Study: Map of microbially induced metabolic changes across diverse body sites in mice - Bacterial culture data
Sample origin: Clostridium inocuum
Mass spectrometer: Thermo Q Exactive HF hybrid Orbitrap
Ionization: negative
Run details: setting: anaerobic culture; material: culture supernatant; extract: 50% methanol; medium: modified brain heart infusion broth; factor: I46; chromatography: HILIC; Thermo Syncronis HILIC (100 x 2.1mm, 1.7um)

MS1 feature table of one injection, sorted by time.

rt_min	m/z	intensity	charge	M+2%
0.93	164.071	1.0e4	-	-
0.94	83.025	7.5e4	-	-
0.94	128.959	4.1e4	-	-
0.94	197.045	3.9e4	-	-
0.94	201.801	3.8e4	-	-
0.94	185.962	2.9e4	-	-
0.94	268.115	1.8e4	-	-
0.94	309.144	1.8e4	1	-
0.94	283.074	1.3e4	-	-
0.94	130.087	1.0e4	-	-
0.94	300.053	1.0e4	-	-
0.95	233.048	4.7e4	-	-
0.95	100.926	3.8e4	-	-
0.95	297.732	3.4e4	1	44
0.95	318.206	2.4e4	1	-
0.95	172.079	2.0e4	-	-
0.95	193.815	1.9e4	-	-
0.95	84.990	9.4e3	-	-
0.97	163.039	5.6e4	1	-
0.97	295.735	2.9e4	1	-
0.97	100.914	2.7e4	-	-
0.97	115.897	2.3e4	-	-
0.97	201.956	1.6e4	-	-
0.97	182.988	1.5e4	-	-
0.97	255.821	1.3e4	-	-
0.97	246.846	1.1e4	-	-
0.97	218.816	1.0e4	-	-
0.97	257.818	9.8e3	-	-
0.98	235.819	3.9e4	-	-
0.98	253.793	2.7e4	-	-
0.98	124.040	2.0e4	-	-
0.98	330.103	1.9e4	1	-
0.98	232.824	1.5e4	-	-
0.98	315.100	1.5e4	-	-
0.98	163.897	1.5e4	-	-
0.98	255.790	1.4e4	-	-
0.98	119.034	1.1e4	-	-
0.99	165.040	8.7e4	1	-
0.99	101.024	7.1e4	-	-
0.99	236.816	4.6e4	-	-
0.99	153.868	4.4e4	-	-
0.99	155.865	2.7e4	-	-
0.99	137.024	2.0e4	-	-
0.99	237.816	1.1e4	-	-
1.01	207.050	5.0e4	1	-
1.01	253.049	4.6e4	1	-
1.01	61.988	3.7e4	-	-
1.01	112.016	1.2e4	-	-
1.02	100.952	2.4e4	-	-
1.02	271.129	1.1e4	-	-
1.02	118.926	1.1e4	-	-
1.03	143.951	1.4e4	-	-
1.04	157.011	4.8e4	-	-
1.04	118.004	4.3e4	-	-
1.04	59.013	2.3e4	-	-
1.04	93.009	1.5e4	-	-
1.04	110.998	1.1e4	-	-
1.06	155.873	5.0e4	-	-
1.06	157.871	1.8e4	-	-
1.06	172.946	1.7e4	-	-
1.06	157.871	1.3e4	-	-
1.06	189.949	1.1e4	-	-
1.08	224.802	3.3e4	-	-
1.08	100.926	1.3e4	-	-
1.08	359.032	1.1e4	-	-
1.09	115.040	2.8e4	-	-
1.09	100.952	2.4e4	-	-
1.09	115.943	2.0e4	-	-
1.09	97.029	1.1e4	-	-
1.09	259.107	9.7e3	-	-
1.11	179.055	8.7e4	1	-
1.12	142.087	8.1e4	1	-
1.12	100.914	2.4e4	-	-
1.13	90.009	6.4e4	-	-
1.13	83.025	2.6e4	-	-
1.13	100.926	2.0e4	-	-
1.13	73.029	1.7e4	-	-
1.13	215.972	1.7e4	-	-
1.13	290.175	9.9e3	-	-
1.14	94.004	6.2e4	1	-
1.14	186.113	5.2e4	1	-
1.14	428.184	4.8e4	1	4
1.14	133.050	1.6e4	-	-
1.14	254.063	1.0e4	-	-
1.16	246.116	1.8e4	-	-
1.16	257.113	1.6e4	-	-
1.16	87.045	1.3e4	-	-
1.17	100.926	2.1e4	-	-
1.17	151.947	1.4e4	-	-
1.18	131.034	5.9e4	-	-
1.18	102.985	1.9e4	-	-
1.19	161.045	3.7e4	-	-
1.21	143.034	4.1e4	1	-
1.23	100.926	2.4e4	-	-
1.23	209.044	1.1e4	-	-
1.25	212.936	1.3e4	-	-
1.26	313.835	4.4e4	-	-
1.26	262.143	2.8e4	1	-
1.26	172.097	9.3e3	-	-
1.28	144.996	1.1e4	-	-
1.30	111.008	1.2e4	-	-
1.30	212.038	1.1e4	-	-
1.31	111.045	9.6e3	-	-
1.32	146.927	1.7e4	-	-
1.35	142.032	6.5e4	1	4
1.35	328.808	4.1e4	-	-
1.35	108.045	1.4e4	-	-
1.36	186.022	7.3e4	1	4
1.36	84.009	3.0e4	-	-
1.36	100.914	2.1e4	-	-
1.38	202.907	1.4e4	-	-
1.38	329.809	1.1e4	-	-
1.40	314.833	1.1e4	-	-
1.42	83.025	5.2e4	-	-
1.43	218.048	5.6e4	-	-
1.45	172.061	2.1e4	-	-
1.45	241.028	1.1e4	-	-
1.47	244.849	1.0e4	-	-
1.47	246.846	9.6e3	-	-
1.49	281.123	3.0e4	1	-
1.49	257.970	1.5e4	-	-
1.49	226.032	1.3e4	-	-
1.49	219.051	1.1e4	-	-
1.51	100.952	5.8e4	-	-
1.52	259.107	3.1e4	-	-
1.52	185.962	2.1e4	-	-
1.52	247.962	2.1e4	-	-
1.52	98.949	1.2e4	-	-
1.52	100.938	9.6e3	-	-
1.53	174.058	5.1e4	1	-
1.53	61.988	4.9e4	-	-
1.53	154.050	4.8e4	1	-
1.53	146.927	4.6e4	-	-
1.53	144.955	2.6e4	-	-
1.53	241.107	2.4e4	-	-
1.53	107.050	2.2e4	-	-
1.53	238.107	2.2e4	1	-
1.53	253.049	2.0e4	-	-
1.53	215.001	1.5e4	-	-
1.53	100.940	1.4e4	-	-
1.53	298.136	1.3e4	-	-
1.53	383.152	1.0e4	-	-
1.54	100.952	5.0e4	-	-
1.54	174.962	1.8e4	-	-
1.56	100.914	7.5e4	-	-
1.56	151.039	2.7e4	-	-
1.56	144.890	2.1e4	-	-
1.56	221.044	2.0e4	-	-
1.56	90.027	1.8e4	-	-
1.56	100.926	1.6e4	-	-
1.56	156.996	1.6e4	-	-
1.56	102.019	1.5e4	-	-
1.57	75.008	5.6e4	-	-
1.57	382.149	5.0e4	-	-
1.57	130.050	2.6e4	-	-
1.57	204.040	2.6e4	-	-
1.57	87.008	2.4e4	-	-
1.57	100.925	1.9e4	-	-
1.57	100.941	1.3e4	-	-
1.57	197.044	1.1e4	-	-
1.57	113.006	9.9e3	-	-
1.58	382.196	3.4e4	1	-
1.58	129.055	1.4e4	-	-
1.58	141.019	1.3e4	-	-
1.58	196.097	1.3e4	-	-
1.58	84.990	1.2e4	-	-
1.58	113.024	1.1e4	-	-
1.58	387.164	9.8e3	-	-
1.59	115.943	3.9e4	-	-
1.59	232.931	2.6e4	-	-
1.60	190.086	5.1e4	1	-
1.60	144.955	2.6e4	-	-
1.60	188.970	2.0e4	-	-
1.60	172.954	1.7e4	-	-
1.60	305.113	1.4e4	-	-
1.60	202.928	1.0e4	-	-
1.61	333.109	7.8e4	1	28
1.61	134.865	6.9e4	-	-
1.61	61.988	6.8e4	-	-
1.61	306.093	6.4e4	1	-
1.61	257.113	5.7e4	-	-
1.61	191.965	4.4e4	-	-
1.61	296.064	4.0e4	-	-
1.61	248.998	2.5e4	-	-
1.61	96.960	2.5e4	-	-
1.61	240.084	2.2e4	-	-
1.61	470.237	1.8e4	1	-
1.61	245.982	1.8e4	-	-
1.61	124.954	1.6e4	-	-
1.61	145.050	1.6e4	-	-
1.61	157.871	1.2e4	-	-
1.61	232.934	1.0e4	-	-
1.62	83.930	1.8e4	-	-
1.62	188.941	9.6e3	-	-
1.62	246.004	9.5e3	-	-
1.63	187.941	6.5e4	-	-
1.63	136.862	4.9e4	-	-
1.63	257.149	3.7e4	1	-
1.63	237.978	3.4e4	-	-
1.63	87.045	2.8e4	-	-
1.63	137.035	2.7e4	-	-
1.63	155.939	2.5e4	-	-
1.63	468.131	2.0e4	1	-
1.63	229.082	1.8e4	-	-
1.63	298.061	1.1e4	-	-
1.63	272.022	1.1e4	-	-
1.63	177.022	9.5e3	-	-
1.64	100.914	8.2e4	-	-
1.64	144.066	7.4e4	1	-
1.64	130.087	6.8e4	-	-
1.64	202.107	6.2e4	-	-
1.64	115.897	4.5e4	-	-
1.64	166.053	3.8e4	-	-
1.64	128.928	2.3e4	-	-
1.64	133.014	2.3e4	-	-
1.64	269.916	2.1e4	-	-
1.64	204.069	2.0e4	-	-
1.64	136.861	1.8e4	-	-
1.64	100.941	1.5e4	-	-
1.64	168.066	1.4e4	-	-
1.64	249.001	1.4e4	-	-
1.64	120.996	1.3e4	-	-
1.64	119.036	1.0e4	-	-
1.64	149.045	1.0e4	-	-
1.64	101.914	1.0e4	-	-
1.64	84.938	9.4e3	-	-
1.66	100.952	5.8e4	-	-
1.66	155.034	1.5e4	-	-
1.66	100.925	1.2e4	-	-
1.66	142.050	1.0e4	-	-
1.67	109.933	1.8e4	-	-
1.67	125.024	1.1e4	-	-
1.67	191.954	9.4e3	-	-
1.68	115.897	3.2e4	-	-
1.68	169.043	2.2e4	-	-
1.69	297.133	8.1e4	-	-
1.69	148.952	8.1e4	-	-
1.69	184.061	7.8e4	1	-
1.69	100.952	7.2e4	-	-
1.69	470.147	7.0e4	1	7
1.69	257.022	6.3e4	1	-
1.69	94.029	4.2e4	-	-
1.69	115.943	3.4e4	-	-
1.69	196.004	3.4e4	-	-
1.69	129.016	2.8e4	-	-
1.69	144.955	2.4e4	-	-
1.69	367.002	1.9e4	-	-
1.69	433.101	1.5e4	-	-
1.69	129.014	1.3e4	-	-
1.69	210.076	1.2e4	-	-
1.69	229.936	1.2e4	-	-
1.69	380.865	1.1e4	-	-
1.69	412.052	1.1e4	-	-
1.69	173.006	1.0e4	-	-
1.70	345.020	8.9e4	1	10
1.70	345.111	3.5e4	1	-
1.70	332.847	3.4e4	-	-
1.70	344.123	2.4e4	-	-
1.70	117.042	2.4e4	-	-
1.70	279.023	2.1e4	-	-
1.70	272.931	1.9e4	-	-
1.70	243.097	1.7e4	-	-
1.70	323.012	1.6e4	-	-
1.70	331.095	1.4e4	-	-
1.70	336.841	1.3e4	-	-
1.70	213.033	1.3e4	-	-
1.70	220.097	1.3e4	-	-
1.70	374.970	1.3e4	-	-
1.70	382.862	1.1e4	-	-
1.70	225.915	1.1e4	-	-
1.70	196.060	9.7e3	-	-
1.71	100.914	7.3e4	-	-
1.71	334.844	3.2e4	-	-
1.71	144.890	2.4e4	-	-
1.71	57.975	2.1e4	-	-
1.71	117.042	1.6e4	-	-
1.72	100.952	6.6e4	-	-
1.72	116.995	5.9e4	-	-
1.72	93.009	3.3e4	-	-
1.72	215.066	1.1e4	-	-
1.73	268.025	4.7e4	1	-
1.73	100.927	1.6e4	-	-
1.73	100.954	1.1e4	-	-
1.74	116.996	7.4e4	1	-
1.74	100.952	5.9e4	-	-
1.74	115.944	2.2e4	-	-
1.74	312.014	1.5e4	-	-
1.76	116.995	8.5e4	1	-
1.76	98.024	2.6e4	-	-
1.76	144.955	1.7e4	-	-
1.76	117.027	1.6e4	-	-
1.76	100.012	1.1e4	-	-
1.77	117.042	9.3e4	1	-
1.77	100.952	6.2e4	-	-
1.77	100.926	1.6e4	-	-
1.77	117.008	1.4e4	-	-
1.77	201.087	9.7e3	-	-
1.78	273.977	3.4e4	1	-
1.78	214.949	2.1e4	-	-
1.78	215.037	1.7e4	-	-
1.78	171.830	1.7e4	-	-
1.78	100.940	1.1e4	-	-
1.80	185.006	5.3e4	-	-
1.80	100.914	4.8e4	-	-
1.80	135.894	4.2e4	-	-
1.82	167.836	6.5e4	-	-
1.83	132.899	1.7e4	-	-
1.83	100.926	1.7e4	-	-
1.83	117.008	1.5e4	-	-
1.83	137.891	1.4e4	-	-
1.85	117.042	7.1e4	1	-
1.85	277.859	5.2e4	1	100
1.85	217.944	4.5e4	-	-
1.85	227.012	3.3e4	-	-
1.85	117.029	1.6e4	-	-
1.86	169.833	5.4e4	-	-
1.86	169.834	2.3e4	-	-
1.86	171.831	2.3e4	-	-
1.86	214.949	1.9e4	-	-
1.86	226.801	1.6e4	-	-
1.86	174.977	1.5e4	-	-
1.86	296.966	1.4e4	-	-
1.86	241.883	1.3e4	-	-
1.86	154.974	1.1e4	-	-
1.86	279.008	9.8e3	-	-
1.87	117.042	7.6e4	-	-
1.87	100.952	3.6e4	-	-
1.87	273.000	3.6e4	1	-
1.87	199.941	2.7e4	-	-
1.87	117.009	1.1e4	-	-
1.87	178.940	1.1e4	-	-
1.87	235.917	1.1e4	-	-
1.87	288.964	1.0e4	-	-
1.88	284.930	2.7e4	1	-
1.88	281.853	1.7e4	-	-
1.88	117.010	1.6e4	-	-
1.89	144.029	8.6e4	1	-
1.89	226.071	7.9e4	1	-
1.89	100.040	4.8e4	-	-
1.89	100.952	3.1e4	-	-
1.89	146.927	2.6e4	-	-
1.89	224.016	1.7e4	-	-
1.90	139.001	5.8e4	1	-
1.92	116.995	4.8e4	-	-
1.92	153.868	1.6e4	-	-
1.92	155.865	1.1e4	-	-
1.93	117.918	9.1e4	-	-
1.93	117.043	3.5e4	-	-
1.93	133.050	2.2e4	-	-
1.93	115.897	2.1e4	-	-
1.93	115.944	1.9e4	-	-
1.93	144.891	1.2e4	-	-
1.94	85.999	1.8e4	-	-
1.98	75.008	1.7e4	-	-
1.99	144.066	7.4e4	1	-
1.99	527.248	2.7e4	-	-
2.02	312.835	8.9e4	1	3
2.02	198.863	9.5e3	-	-
2.06	83.025	5.4e4	-	-
2.06	328.808	2.4e4	1	-
2.06	236.816	1.4e4	-	-
2.06	246.846	1.2e4	-	-
2.06	310.840	9.7e3	-	-
2.06	163.060	9.3e3	-	-
2.07	244.849	1.0e4	-	-
2.08	200.858	8.9e4	-	-
2.08	230.102	3.2e4	1	-
2.08	173.925	2.3e4	-	-
2.09	212.055	2.4e4	-	-
2.11	244.847	2.4e4	-	-
2.11	201.858	2.1e4	-	-
2.11	84.990	1.3e4	-	-
2.11	251.920	1.1e4	-	-
2.12	226.119	7.5e4	-	-
2.12	234.819	5.2e4	-	-
2.13	227.103	3.9e4	1	-
2.13	100.952	2.1e4	-	-
2.13	211.071	1.2e4	-	-
2.16	195.050	5.3e4	-	-
2.16	234.061	1.2e4	-	-
2.16	209.066	1.0e4	-	-
2.17	149.045	6.7e4	1	-
2.17	192.066	3.1e4	1	-
2.17	100.914	1.9e4	-	-
2.17	115.897	1.7e4	-	-
2.18	71.014	2.0e4	-	-
2.18	100.926	1.3e4	-	-
2.18	235.819	1.1e4	-	-
2.19	90.009	3.1e4	-	-
2.19	185.021	1.3e4	-	-
2.19	286.946	1.0e4	-	-
2.21	190.050	2.4e4	-	-
2.21	113.024	2.0e4	-	-
2.21	119.010	1.4e4	-	-
2.21	119.059	1.1e4	-	-
2.22	131.034	5.0e4	-	-
2.22	357.165	1.3e4	1	-
2.23	269.086	2.2e4	1	-
2.25	119.010	1.5e4	-	-
2.26	261.058	2.9e4	1	-
